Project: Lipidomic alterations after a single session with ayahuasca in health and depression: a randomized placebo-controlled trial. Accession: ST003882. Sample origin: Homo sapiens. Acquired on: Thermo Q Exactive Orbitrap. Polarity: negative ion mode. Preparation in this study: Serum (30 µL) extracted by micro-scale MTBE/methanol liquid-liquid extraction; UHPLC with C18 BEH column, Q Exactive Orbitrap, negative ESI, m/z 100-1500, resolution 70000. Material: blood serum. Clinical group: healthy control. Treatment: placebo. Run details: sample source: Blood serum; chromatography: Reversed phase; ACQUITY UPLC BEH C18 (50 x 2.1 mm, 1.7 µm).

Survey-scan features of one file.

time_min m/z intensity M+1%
8.50 125.097 1.8e5 -
8.50 192.139 1.4e5 -
8.50 224.993 1.4e5 -
8.50 224.023 1.4e5 -
8.50 229.108 1.2e5 -
8.51 686.569 4.7e5 -
8.51 776.616 1.5e5 -
8.51 318.995 1.4e5 -
8.51 203.983 1.2e5 -
8.52 848.629 1.3e5 -
8.52 113.061 1.1e5 -
8.53 841.579 4.0e5 -
8.53 465.584 3.1e5 -
8.53 487.290 2.8e5 -
8.53 302.999 1.7e5 -
8.53 330.893 1.4e5 -
8.53 484.313 1.3e5 -
8.53 246.995 1.0e5 -
8.55 280.236 1.5e5 -
8.55 239.129 1.5e5 -
8.55 194.989 1.4e5 -
8.55 255.124 1.3e5 -
8.55 441.017 1.2e5 -
8.55 519.349 1.1e5 -
8.56 217.014 3.2e5 -
8.56 227.166 1.8e5 -
8.56 257.103 1.7e5 -
8.56 327.181 1.6e5 -
8.56 517.302 1.3e5 -
8.56 173.082 1.2e5 -
8.56 159.103 9.9e4 -
8.57 466.282 3.9e5 -
8.57 377.004 2.2e5 -
8.57 375.167 1.3e5 -
8.57 163.040 1.1e5 -
8.57 341.196 9.8e4 -
8.58 847.627 4.7e5 -
8.58 369.301 2.0e5 -
8.58 637.306 1.7e5 -
8.59 337.236 4.0e5 -
8.59 659.550 3.5e5 -
8.59 379.252 2.6e5 -
8.59 448.292 1.9e5 -
8.59 717.462 1.8e5 -
8.59 665.317 1.7e5 -
8.59 283.192 1.4e5 -
8.59 142.012 1.3e5 -
8.61 495.345 3.2e5 -
8.61 517.280 1.6e5 -
8.61 475.254 1.5e5 -
8.61 168.030 1.3e5 -
8.61 361.187 1.3e5 -
8.61 317.197 1.2e5 -
8.62 417.341 3.1e5 -
8.62 391.316 3.1e5 -
8.62 141.011 3.1e5 -
8.62 544.232 2.8e5 -
8.62 621.208 2.5e5 -
8.62 621.263 2.3e5 -
8.62 217.088 1.6e5 -
8.62 178.096 1.4e5 -
8.62 546.282 1.4e5 -
8.62 122.033 1.2e5 -
8.63 854.594 4.6e5 57
8.63 387.330 2.8e5 -
8.63 423.384 2.8e5 -
8.63 297.280 2.6e5 -
8.63 373.187 2.0e5 -
8.63 356.965 2.0e5 -
8.63 446.261 1.8e5 -
8.63 387.203 1.7e5 -
8.64 465.575 4.9e5 36
8.64 465.361 3.5e5 -
8.64 547.295 2.7e5 -
8.64 463.328 2.5e5 -
8.64 687.573 2.3e5 -
8.64 449.099 1.9e5 -
8.64 466.265 1.9e5 -
8.64 366.270 1.9e5 -
8.64 835.535 1.8e5 -
8.64 112.982 1.5e5 -
8.64 438.278 1.4e5 -
8.64 243.160 1.3e5 -
8.64 691.340 1.3e5 -
8.66 203.029 1.8e5 -
8.66 141.061 1.7e5 -
8.66 418.914 1.5e5 -
8.66 127.040 1.4e5 -
8.66 134.865 1.3e5 -
8.67 421.309 4.0e5 -
8.67 168.020 1.9e5 -
8.67 660.554 1.7e5 -
8.67 360.017 1.0e5 -
8.68 375.294 4.5e5 -
8.68 454.292 3.2e5 -
8.68 242.176 2.7e5 -
8.68 563.275 2.6e5 -
8.68 378.059 1.7e5 -
8.68 196.994 1.7e5 -
8.68 360.977 1.7e5 -
8.68 158.989 1.4e5 -
8.68 174.993 1.3e5 -
8.69 684.598 4.8e5 -
8.69 497.316 2.9e5 -
8.69 629.339 1.9e5 -
8.69 633.494 1.8e5 -
8.69 687.543 1.7e5 -
8.69 116.579 1.7e5 -
8.69 433.317 1.4e5 -
8.70 465.047 4.3e5 -
8.70 521.276 3.6e5 -
8.70 466.338 3.2e5 -
8.70 123.902 2.2e5 -
8.70 283.192 1.9e5 -
8.70 415.233 1.8e5 -
8.70 113.061 1.7e5 -
8.70 215.129 1.6e5 -
8.70 225.113 1.4e5 -
8.70 200.174 1.4e5 -
8.72 548.314 3.1e5 -
8.72 437.025 2.5e5 -
8.72 287.045 2.0e5 -
8.72 331.177 1.8e5 -
8.72 183.033 1.8e5 -
8.72 336.910 1.6e5 -
8.72 459.262 1.6e5 -
8.72 471.263 1.4e5 -
8.72 126.987 1.2e5 -
8.73 628.344 2.0e5 -
8.73 224.024 1.9e5 -
8.73 217.108 1.9e5 -
8.73 401.219 1.8e5 -
8.73 495.318 1.6e5 -
8.73 408.287 1.6e5 -
8.73 257.103 1.6e5 -
8.73 747.331 1.5e5 -
8.74 319.034 2.8e5 -
8.74 509.316 2.3e5 -
8.74 855.593 2.2e5 -
8.74 558.303 2.1e5 -
8.74 411.349 2.0e5 -
8.74 282.252 1.9e5 -
8.74 213.016 1.9e5 -
8.74 168.030 1.6e5 -
8.74 347.171 1.5e5 -
8.74 503.286 1.5e5 -
8.74 271.228 1.5e5 -
8.74 361.187 1.4e5 -
8.74 375.167 1.2e5 -
8.74 562.289 1.2e5 -
8.75 602.310 5.0e5 43
8.75 542.301 3.1e5 -
8.75 565.379 2.8e5 -
8.75 681.303 2.8e5 -
8.75 627.342 2.6e5 -
8.75 731.478 2.4e5 -
8.75 298.157 2.1e5 -
8.75 647.511 2.0e5 -
8.75 551.343 1.9e5 -
8.75 140.973 1.9e5 -
8.75 259.119 1.6e5 -
8.75 541.347 1.6e5 -
8.75 741.298 1.6e5 -
8.75 466.433 1.5e5 -
8.75 561.326 1.5e5 -
8.75 317.197 1.4e5 -
8.75 543.322 1.3e5 -
8.76 139.007 3.2e5 -
8.76 515.282 3.2e5 -
8.76 185.082 2.9e5 -
8.76 381.338 2.9e5 -
8.76 801.263 2.4e5 -
8.76 479.306 2.1e5 -
8.76 485.214 2.0e5 -
8.76 913.558 1.9e5 -
8.76 317.161 1.9e5 -
8.76 116.204 1.8e5 -
8.76 163.040 1.7e5 -
8.76 126.905 1.6e5 -
8.76 794.570 1.3e5 -
8.76 363.042 1.0e5 -
8.78 340.203 3.9e5 -
8.78 417.341 3.3e5 -
8.78 675.542 2.5e5 -
8.78 228.046 2.5e5 -
8.78 460.331 2.4e5 -
8.78 717.462 2.4e5 -
8.78 221.067 2.2e5 -
8.78 274.962 1.9e5 -
8.78 239.129 1.8e5 -
8.78 396.984 1.8e5 -
8.78 157.051 1.8e5 -
8.78 259.155 1.6e5 -
8.78 178.124 1.5e5 -
8.78 201.077 1.4e5 -
8.78 811.543 1.2e5 -
8.79 495.337 3.6e5 -
8.79 553.243 3.3e5 -
8.79 525.310 2.6e5 -
8.79 178.095 1.4e5 -
8.80 580.262 4.2e5 -
8.80 465.566 3.8e5 -
8.80 304.964 2.6e5 -
8.80 815.564 2.2e5 -
8.80 122.033 1.4e5 -
8.80 203.983 1.3e5 -
8.80 255.124 1.2e5 -
8.81 357.192 1.9e5 -
8.81 200.945 1.7e5 -
8.81 162.020 1.4e5 -
8.82 141.011 3.1e5 -
8.82 216.918 2.1e5 -
8.82 336.964 2.0e5 -
8.82 379.252 1.9e5 -
8.82 241.145 1.7e5 -
8.82 293.891 1.0e5 -
8.84 465.583 3.8e5 34
8.84 371.171 1.3e5 -
8.85 694.248 2.3e5 -
8.85 695.246 1.8e5 -
8.85 476.986 1.5e5 -
8.85 359.208 1.3e5 -
8.85 375.167 1.1e5 -
8.86 325.311 3.3e5 -
8.86 172.142 2.3e5 -
8.87 302.999 1.6e5 -
8.87 159.103 1.3e5 -
8.88 519.349 2.4e5 -
8.88 425.365 1.8e5 -
8.88 548.258 1.8e5 -
8.88 100.934 1.1e5 -
8.90 509.359 4.2e5 -
8.90 441.019 1.7e5 -
8.90 411.349 1.4e5 -
8.90 255.949 1.4e5 -
8.90 187.134 1.4e5 -
8.91 563.275 2.3e5 -
8.91 186.114 2.0e5 -
8.91 449.099 2.0e5 -
8.91 621.208 2.0e5 -
8.91 257.103 1.9e5 -
8.91 301.078 1.6e5 -
8.91 487.209 1.6e5 -
8.91 387.266 1.6e5 -
8.91 182.989 1.5e5 -
8.91 209.969 1.4e5 -
8.91 243.160 1.4e5 -
8.92 234.158 2.1e5 -
8.92 318.995 1.8e5 -
8.92 183.033 1.7e5 -
8.92 375.203 1.6e5 -
8.93 597.218 1.9e5 -
8.93 343.176 1.7e5 -
8.93 588.307 1.7e5 -
8.93 127.040 1.4e5 -
8.93 225.150 1.2e5 -
8.94 557.300 4.9e5 -
8.94 545.285 3.8e5 -
8.94 637.306 2.2e5 -
8.94 217.087 1.8e5 -
8.94 408.287 1.6e5 -
8.94 387.330 1.6e5 -
8.94 264.946 1.5e5 -
8.94 155.108 1.3e5 -
8.96 217.014 4.0e5 -
8.96 814.561 3.1e5 -
8.96 484.265 2.8e5 -
8.96 839.574 2.4e5 -
8.96 788.601 2.0e5 -
8.96 271.119 2.0e5 -
8.96 200.174 1.9e5 -
8.96 605.251 1.9e5 -
8.96 257.140 1.6e5 -
8.96 174.992 1.6e5 -
8.96 248.080 1.5e5 -
8.96 345.156 1.5e5 -
8.96 116.453 1.4e5 -
8.96 741.298 1.4e5 -
8.96 848.628 1.4e5 -
8.96 131.071 1.2e5 -
8.97 508.481 2.1e5 -
8.97 327.254 1.7e5 -
8.98 465.362 4.0e5 -
8.98 141.011 3.2e5 -
8.98 417.341 2.5e5 -
8.98 165.041 1.8e5 -
8.98 567.225 1.4e5 -
8.98 171.066 1.3e5 -
8.98 223.028 1.3e5 -
8.99 693.248 3.8e5 60
8.99 887.566 3.6e5 56
8.99 202.029 3.1e5 -
8.99 116.328 2.6e5 -
8.99 681.302 2.1e5 -
8.99 364.986 1.9e5 -
8.99 300.081 1.6e5 -
8.99 581.515 1.1e5 -
9.00 465.041 4.6e5 -
9.00 693.302 3.2e5 -
9.00 621.262 2.4e5 -
9.00 285.271 2.0e5 -
9.00 224.993 1.4e5 -
9.00 192.139 1.3e5 -
9.02 509.355 4.7e5 -
9.02 346.177 4.1e5 -
9.02 217.012 3.8e5 -
9.02 619.325 1.5e5 -
9.02 390.915 1.4e5 -
9.02 853.535 1.1e5 -
9.03 239.129 1.4e5 -
9.03 336.910 1.1e5 -
9.04 547.296 3.4e5 -
9.04 495.346 2.0e5 -
9.04 173.118 1.5e5 -
9.04 341.197 1.1e5 -
9.04 243.160 1.1e5 -
9.05 445.268 2.5e5 -
9.05 203.030 2.3e5 -
9.05 156.998 1.7e5 -
9.05 485.214 1.3e5 -
9.05 392.905 1.3e5 -
9.05 393.171 9.8e4 -
9.06 582.377 3.1e5 -
9.06 173.082 1.5e5 -
9.06 361.187 1.5e5 -
9.06 113.061 1.4e5 -
9.06 227.093 1.3e5 -
9.06 623.299 1.1e5 -
9.06 298.247 1.1e5 -
9.08 162.020 1.9e5 -
9.08 123.902 1.2e5 -
9.08 328.959 1.1e5 -
9.08 112.002 1.0e5 -
9.09 465.235 1.9e5 -
9.09 396.983 1.9e5 -
9.09 495.318 1.6e5 -
9.09 229.144 1.4e5 -
9.09 146.025 1.4e5 -
9.09 127.040 1.1e5 -
9.10 465.046 4.2e5 -
9.10 264.946 1.9e5 -
9.10 577.521 1.5e5 -
9.10 731.478 1.5e5 -
9.10 778.589 1.4e5 -
9.10 545.016 1.3e5 -
9.10 173.045 1.2e5 -
9.10 358.946 1.2e5 -
9.10 767.287 1.2e5 -
9.11 787.598 4.8e5 -
9.11 141.011 2.8e5 -
9.11 407.266 2.2e5 -
9.11 301.166 2.2e5 -
9.11 394.981 1.5e5 -
9.11 445.244 1.3e5 -
9.12 465.568 3.8e5 -
9.12 850.561 2.3e5 -
9.12 126.905 2.2e5 -
9.12 776.616 1.5e5 -
9.12 802.561 1.4e5 -
9.14 509.361 4.3e5 -
9.14 616.272 3.0e5 -
9.14 176.981 1.8e5 -
9.14 947.584 1.7e5 -
9.14 669.257 1.6e5 -
9.14 660.346 1.5e5 -
9.14 537.488 1.4e5 -
9.14 411.348 1.1e5 -
9.15 686.569 1.6e5 -
9.16 156.944 1.9e5 -
9.16 548.259 1.7e5 -
9.16 271.228 1.7e5 -
9.16 390.914 1.6e5 -
9.16 216.988 1.5e5 -
9.16 197.963 1.1e5 -
9.17 340.330 1.4e5 -
9.17 516.935 1.4e5 -
9.17 509.316 1.3e5 -
9.17 200.174 1.3e5 -
9.18 365.343 2.3e5 -
9.18 241.145 1.7e5 -
9.18 229.108 1.1e5 -
9.18 289.129 1.1e5 -
9.20 697.327 4.2e5 -
9.20 137.028 4.0e5 -
9.20 763.597 3.1e5 -
9.20 671.296 2.8e5 -
9.20 375.203 1.4e5 -
9.20 359.208 1.2e5 -
9.20 346.879 1.2e5 -
9.21 339.327 4.9e5 -
9.21 517.280 1.9e5 -
9.21 579.535 1.8e5 -
9.21 651.247 1.4e5 -
9.21 1270.868 1.3e5 124
9.21 466.577 1.3e5 -
9.21 282.253 9.4e4 -
9.22 387.330 1.8e5 -
9.22 389.182 1.3e5 -
9.23 449.099 1.8e5 -
9.23 392.905 1.5e5 -
